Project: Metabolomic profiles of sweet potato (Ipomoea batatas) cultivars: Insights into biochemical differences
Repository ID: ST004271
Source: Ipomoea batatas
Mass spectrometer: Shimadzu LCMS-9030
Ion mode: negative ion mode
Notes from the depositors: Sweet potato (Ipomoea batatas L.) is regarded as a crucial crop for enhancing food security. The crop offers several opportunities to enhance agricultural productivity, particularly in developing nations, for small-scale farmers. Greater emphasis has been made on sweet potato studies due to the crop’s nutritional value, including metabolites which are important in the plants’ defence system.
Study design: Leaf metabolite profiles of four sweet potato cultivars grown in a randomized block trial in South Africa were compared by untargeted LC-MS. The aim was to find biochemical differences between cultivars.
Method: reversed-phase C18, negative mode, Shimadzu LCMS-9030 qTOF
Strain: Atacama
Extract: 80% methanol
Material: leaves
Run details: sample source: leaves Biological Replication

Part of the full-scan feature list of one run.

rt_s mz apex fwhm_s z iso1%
43 786.9143 1.1e3 7 - -
43 464.8670 1.0e3 6 - -
43 364.8997 2.3e3 10 - -
43 692.8545 2.0e3 7 - -
43 808.8922 1.5e3 6 - -
43 448.8899 1.1e3 8 - -
43 562.9321 1.6e3 6 - -
43 824.8711 1.3e3 6 - -
43 460.9584 1.1e3 7 - -
43 594.8834 2.3e3 7 - -
43 406.0297 1.9e3 6 - -
43 408.9280 1.6e3 6 - -
43 688.9436 1.3e3 7 - -
43 542.9480 1.2e3 7 - -
43 407.0172 1.1e3 3 - -
43 764.9391 9.8e2 5 - -
44 442.9831 4.3e3 8 1 26
44 676.8763 1.9e3 6 - -
44 417.0244 1.7e3 5 - -
44 710.9262 1.2e3 8 - -
44 430.9170 1.1e3 6 - -
44 496.9151 1.0e3 8 - -
44 473.9148 1.6e3 6 - -
44 582.8197 1.4e3 8 - -
44 629.0104 1.2e3 3 - -
44 502.9865 2.0e3 5 - -
44 433.0034 1.8e3 10 - -
44 635.0105 1.1e3 6 - -
44 459.9616 1.1e3 6 - -
44 480.9398 1.5e3 8 - -
44 300.9870 1.1e3 7 - -
44 288.9873 4.3e3 10 - -
44 348.9245 2.4e3 10 - -
44 650.9876 1.7e3 7 - -
44 672.9663 1.5e3 6 - -
44 580.9051 1.2e3 7 - -
44 436.9638 1.0e3 3 - -
45 422.9476 1.2e3 5 - -
45 698.8567 1.1e3 6 - -
45 243.0623 1.3e3 3 - -
45 427.0067 1.2e3 9 - -
45 444.9784 1.2e3 2 - -
45 524.9745 1.2e3 7 - -
45 541.9512 1.2e3 6 - -
45 496.9877 1.1e3 7 - -
46 435.9592 3.2e3 8 - -
46 175.0243 1.0e3 13 - -
46 341.0298 9.8e2 8 - -
46 347.0233 1.8e3 12 - -
46 611.1454 1.0e3 19 - -
47 341.9004 1.1e3 6 - -
47 302.9946 1.0e3 2 - -
47 405.0645 1.4e3 10 - -
47 565.0488 2.9e3 16 - -
47 426.0225 1.2e3 15 - -
48 221.0304 1.4e3 7 - -
48 289.0280 2.1e3 9 - -
48 514.1174 1.4e3 15 - -
48 117.0189 3.5e3 7 - -
48 505.1421 1.3e3 12 - -
48 380.0527 1.3e3 6 - -
49 459.1362 1.9e3 6 - -
49 332.9498 9.6e2 8 - -
49 333.9266 1.4e3 14 - -
49 638.1351 1.1e3 17 - -
49 337.0448 1.2e3 9 - -
50 134.0469 9.8e2 14 - -
50 282.0845 1.2e3 6 - -
50 645.1898 1.2e3 8 - -
50 302.0659 1.1e3 7 - -
51 462.1552 1.6e3 12 - -
51 555.1158 1.1e3 9 - -
51 451.0185 1.0e3 5 - -
51 399.0288 1.3e3 1 - -
51 216.9096 1.0e3 12 - -
51 389.1196 9.9e2 8 - -
51 311.0060 1.0e3 11 - -
52 467.0512 3.0e3 7 1 21
53 133.0503 1.5e3 8 - -
53 415.1464 1.7e3 15 - -
53 489.0326 1.0e3 5 - -
53 370.0867 2.6e3 6 - -
53 289.9368 1.4e3 12 - -
53 243.0585 1.2e3 3 - -
53 471.0767 9.6e2 15 - -
54 147.0661 1.1e3 5 - -
54 457.0673 1.4e3 10 - -
55 359.0989 3.4e3 7 1 27
55 355.1247 1.5e3 7 - -
55 379.1072 1.0e3 9 - -
55 455.1018 1.0e3 20 - -
57 371.0984 4.1e3 10 1 24
57 301.0931 1.3e3 3 - -
58 159.0296 2.2e3 8 - -
58 309.1177 1.8e3 13 - -
58 243.0514 1.0e3 5 - -
58 527.1054 1.8e3 8 - -
59 423.0572 9.9e2 12 - -
60 381.0138 2.3e3 15 - -
60 243.0545 1.1e3 3 - -
61 429.0891 3.6e3 13 - -
63 411.0779 1.0e3 13 - -
63 345.0832 2.5e3 10 1 26
63 282.0103 1.1e3 10 - -
63 430.0925 1.0e3 8 - -
64 335.0546 1.4e3 8 - -
65 395.0296 3.9e3 11 - -
66 274.9994 1.6e3 16 - -
66 371.0621 1.5e3 23 - -
66 273.0020 4.3e3 16 - -
66 232.0591 1.4e3 6 - -
66 300.0207 1.4e3 11 - -
67 254.9913 1.3e3 12 - -
67 164.0716 3.3e3 7 1 17
68 325.1140 1.5e3 14 - -
68 463.1098 2.2e3 11 - -
70 315.0725 3.9e3 15 - -
70 131.0345 1.4e3 6 - -
71 303.0615 1.2e3 16 - -
71 341.0872 4.2e3 15 - -
75 503.1414 2.7e3 11 1 26
75 302.0603 3.8e3 16 - -
76 299.0775 4.4e3 10 - -
76 112.9852 1.1e3 17 - -
79 420.1453 1.9e3 14 - -
80 353.2228 1.3e3 9 - -
82 178.9933 1.7e3 2 - -
82 178.9907 2.1e3 1 - -
83 353.5388 1.1e3 1 - -
83 495.9949 2.4e3 16 - -
83 434.1027 1.9e3 9 - -
85 498.0097 1.2e3 16 - -
86 353.5797 1.0e3 1 - -
87 279.1087 2.1e3 11 - -
87 354.2086 1.1e3 14 - -
87 658.1569 2.0e3 11 - -
87 354.4106 1.0e3 7 - -
87 723.1793 1.8e3 10 - -
87 353.6340 1.3e3 1 - -
88 353.5179 1.6e3 1 - -
88 391.0444 3.0e3 16 - -
88 539.1178 1.0e3 17 - -
88 746.1446 1.0e3 7 - -
88 715.1711 9.8e2 9 - -
88 370.0865 2.3e3 16 - -
88 135.0448 1.3e3 11 - -
88 353.0180 1.0e3 1 - -
88 353.3639 1.0e3 2 - -
89 356.0983 2.2e3 13 - -
89 354.3661 9.8e2 11 - -
89 719.1163 1.1e3 7 1 56
89 473.0395 3.9e3 18 - -
89 452.0606 2.1e3 15 - -
89 431.1200 1.6e3 18 - -
89 481.0013 1.0e3 6 - -
90 443.0578 2.2e3 19 - -
90 203.0826 1.4e3 9 - -
90 353.5539 1.0e3 3 2 52
90 178.9937 2.9e3 6 - -
90 421.0731 2.9e3 16 - -
90 761.1019 1.9e3 10 1 33
90 354.3896 9.9e2 8 3 73
90 745.1417 2.4e3 13 - -
90 452.0056 2.0e3 15 - -
90 353.6039 1.5e3 1 - -
91 437.0415 2.3e3 16 - -
91 454.0154 1.4e3 16 - -
91 474.0427 9.6e2 17 - -
91 465.0666 2.0e3 16 - -
91 772.0965 2.0e3 13 - -
91 751.1480 2.0e3 13 - -
92 178.9935 2.4e3 2 - -
92 760.0959 2.1e3 11 - -
92 411.0467 1.8e3 18 - -
92 351.0730 1.2e3 17 - -
92 773.0990 1.0e3 14 - -
92 709.1899 2.9e3 8 - -
92 367.0174 2.8e3 12 - -
92 353.5098 9.7e2 4 - -
92 271.0701 1.0e3 13 - -
93 179.0349 1.4e3 15 - -
94 353.5968 1.2e3 2 - -
94 387.0006 2.6e3 17 - -
94 433.0416 1.1e3 6 - -
94 691.1531 1.6e3 5 1 41
95 315.0729 1.7e3 13 - -
96 353.2229 1.0e3 6 - -
98 374.0370 1.1e3 10 - -
100 299.0775 1.3e3 9 - -
101 375.0311 2.3e3 9 - -
101 383.0625 2.0e3 8 - -
103 366.0219 1.1e3 4 - -
104 447.1152 3.6e3 11 - -
104 386.9835 1.0e3 2 - -
106 461.1328 1.5e3 13 - -
107 286.0653 1.3e3 9 - -
107 367.0009 1.1e3 2 - -
107 353.0492 1.2e3 7 - -
107 219.0510 2.8e3 11 - -
108 503.1414 2.3e3 11 - -
108 366.0105 1.2e3 2 - -
109 386.9950 1.3e3 1 - -
109 789.2123 9.8e2 8 - -
111 238.0722 1.0e3 9 - -
112 365.0179 2.2e3 9 - -
114 312.0814 1.5e3 10 - -
114 379.0661 1.5e3 15 - -
116 173.0453 1.1e3 5 - -
116 380.0672 1.0e3 12 - -
117 515.1412 1.3e3 7 - -
118 293.1243 1.1e3 12 - -
119 433.0451 1.8e3 11 - -
120 336.0680 1.2e3 9 - -
120 344.0999 2.1e3 10 - -
121 533.1309 3.5e3 21 - -
121 360.0810 1.8e3 14 - -
122 534.1344 1.2e3 14 - -
122 334.0702 2.3e3 10 1 27
122 343.1030 2.0e3 17 - -
123 405.0832 2.9e3 11 - -
123 407.0595 1.1e3 11 - -
123 409.0758 1.2e3 12 - -
123 405.0600 2.1e3 10 - -
125 427.0652 2.0e3 13 - -
126 339.1300 2.6e3 13 - -
126 377.0647 1.1e3 10 - -
129 349.0601 4.1e3 13 - -
132 340.0758 1.3e3 9 - -
132 375.0700 2.1e3 14 - -
133 379.0346 1.6e3 10 - -
133 258.9917 1.1e3 12 - -
134 175.0611 1.2e3 7 - -
135 421.0758 9.8e2 14 - -
135 727.1954 2.2e3 19 - -
136 403.1613 3.8e3 18 - -
138 453.0396 1.0e3 9 - -
139 332.0588 1.7e3 11 - -
139 489.0347 1.0e3 16 - -
140 120.9959 1.1e3 12 - -
140 739.1739 2.1e3 9 1 42
140 307.0260 9.6e2 10 - -
140 391.0652 2.5e3 18 1 25
141 497.0614 1.6e3 9 - -
141 468.0004 1.9e3 18 - -
142 377.0850 9.6e2 9 - -
142 285.0439 2.4e3 12 - -
142 467.0547 1.8e3 11 - -
142 459.0524 1.7e3 13 - -
142 761.1553 1.2e3 8 - -
142 427.0421 2.4e3 16 1 16
142 438.0738 2.2e3 14 - -
142 469.0065 1.3e3 9 - -
142 342.0884 2.4e3 12 - -
143 415.0888 1.6e3 17 - -
143 208.0542 1.2e3 7 - -
146 298.8073 1.4e3 86 - -
147 153.0189 3.0e3 14 - -
147 367.0650 1.9e3 12 - -
147 137.0239 1.4e3 8 - -
150 465.1042 9.7e2 14 - -
150 241.1080 1.1e3 10 - -
150 705.1685 2.1e3 12 - -
152 220.0611 9.9e2 4 - -
154 503.1414 2.5e3 13 - -
157 285.0613 1.3e3 13 - -
159 399.0936 1.2e3 14 - -
160 293.1145 1.0e3 10 - -
164 174.9558 1.7e3 12 - -
168 411.0907 1.3e3 11 - -
168 112.9851 1.8e3 9 - -
168 207.9312 1.2e3 10 - -
169 485.0936 2.1e3 12 - -
169 539.1117 1.0e3 12 - -
169 344.1067 1.3e3 13 - -
170 409.0449 1.9e3 12 - -
174 484.1037 2.3e3 15 - -
175 247.0220 2.6e3 6 - -
175 323.9576 1.7e3 7 - -
175 135.0131 1.6e3 1 - -
175 136.0481 1.6e3 8 - -
175 181.0396 1.8e3 8 - -
176 411.9890 3.5e3 5 1 24
176 409.0758 3.4e3 9 - -
177 359.0773 2.4e3 7 - -
177 303.8997 1.0e3 7 - -
177 135.0109 2.0e3 3 - -
178 353.2229 1.2e3 2 - -
178 134.0368 1.0e3 8 - -
178 443.0577 2.1e3 9 1 30
179 515.1413 1.9e3 24 - -
180 542.1255 1.3e3 8 - -
180 353.6094 1.1e3 1 - -
180 391.0466 1.2e3 3 - -
180 717.1660 2.4e3 9 1 47
180 533.1305 2.1e3 8 - -
180 697.1912 1.1e3 9 - -
181 586.0427 3.5e3 8 1 35
181 541.1176 1.9e3 7 - -
181 353.6004 1.5e3 2 - -
181 343.0911 1.0e3 6 - -
181 696.1876 2.7e3 9 - -
181 707.8943 1.1e3 2 - -
182 437.0434 2.1e3 9 - -
182 353.5957 1.3e3 2 - -
182 135.0095 1.0e3 2 - -
182 353.5550 1.4e3 3 - -
182 353.9226 1.3e3 2 - -
182 707.8477 9.6e2 3 - -
183 751.1491 1.9e3 22 - -
183 367.0664 1.7e3 24 - -
183 353.4153 1.1e3 2 - -
184 709.0244 1.4e3 5 - -
184 353.8331 1.1e3 2 - -
184 707.9721 1.6e3 3 - -
184 708.9582 1.3e3 2 - -
185 707.9287 1.4e3 1 - -
185 353.3637 1.3e3 4 - -
185 707.8377 1.3e3 2 - -
185 707.7701 1.1e3 2 - -
185 708.3544 1.4e3 5 - -
185 531.1152 1.3e3 13 - -
185 495.9941 9.6e2 23 - -
186 473.0401 2.4e3 25 - -
186 708.3754 1.4e3 3 - -
186 389.0648 1.9e3 27 - -
186 708.9502 1.9e3 1 - -
186 353.4429 1.1e3 7 - -
187 708.1167 1.4e3 3 - -
187 707.5793 1.2e3 2 - -
187 567.5836 1.1e3 11 - -
187 857.2372 1.2e3 13 1 45
187 710.0322 1.6e3 1 - -
188 707.9389 1.4e3 9 - -
188 354.0532 1.1e3 6 - -
188 707.9755 2.1e3 1 - -
188 391.0455 1.4e3 7 - -
188 353.3057 1.4e3 2 - -
188 354.0333 1.1e3 15 - -
188 709.9569 9.8e2 3 - -
189 746.1413 1.8e3 16 - -
189 709.5276 1.0e3 2 - -
189 709.0255 2.6e3 4 - -
189 353.3891 1.2e3 1 - -
189 708.8044 2.0e3 1 - -
189 354.2319 1.4e3 20 - -
189 354.5137 1.3e3 18 - -
189 709.5595 1.3e3 3 - -
189 354.8125 1.1e3 16 2 58
189 708.6734 1.0e3 2 - -
189 353.9236 9.9e2 2 - -
190 354.8399 9.7e2 12 - -
190 707.9036 1.9e3 1 - -
190 708.1112 1.7e3 2 - -
190 744.6311 1.7e3 14 - -
190 707.0801 1.1e3 4 - -
190 709.5370 1.0e3 1 - -
190 922.1815 1.0e3 6 - -
190 325.0929 3.0e3 16 - -
190 708.9357 2.5e3 8 - -
190 708.0431 2.1e3 2 2 54
190 354.4106 1.5e3 16 - -
190 354.3895 1.5e3 16 2 47
190 353.4155 1.4e3 3 - -
190 710.1187 1.4e3 2 - -
190 354.5403 1.2e3 14 - -
190 710.0602 9.9e2 3 - -
191 708.9547 3.0e3 2 - -
191 707.8453 2.5e3 4 - -
191 353.7662 1.6e3 8 - -
191 353.4293 1.3e3 13 - -
191 385.0776 1.0e3 16 - -
191 443.0836 2.9e3 18 1 24
191 353.6998 2.0e3 7 - -
191 709.9949 1.4e3 4 - -
191 355.2052 1.1e3 17 - -
191 353.6568 2.3e3 6 - -
191 353.5261 2.0e3 7 - -
191 709.0593 1.9e3 3 - -
191 701.1713 1.2e3 15 - -
191 707.8778 1.1e3 3 - -
191 708.6156 9.8e2 2 - -
191 732.1728 2.1e3 16 - -
191 709.1218 2.1e3 7 2 69
191 721.1637 1.6e3 14 - -
191 454.0153 1.4e3 22 - -
191 192.0267 1.4e3 2 - -
191 710.7291 9.9e2 3 - -
192 762.1036 2.2e3 14 1 45
192 353.5091 2.1e3 4 - -
192 707.7097 2.0e3 5 - -
192 353.7874 1.5e3 10 - -
192 707.5745 1.4e3 2 - -
192 354.2770 1.3e3 19 - -
192 710.6446 1.1e3 1 - -
192 709.5319 1.0e3 7 - -
192 706.1729 2.5e3 16 - -
192 353.6618 1.8e3 2 - -
192 353.3670 1.6e3 12 - -
192 354.4330 1.4e3 18 - -
192 354.4576 1.4e3 19 - -
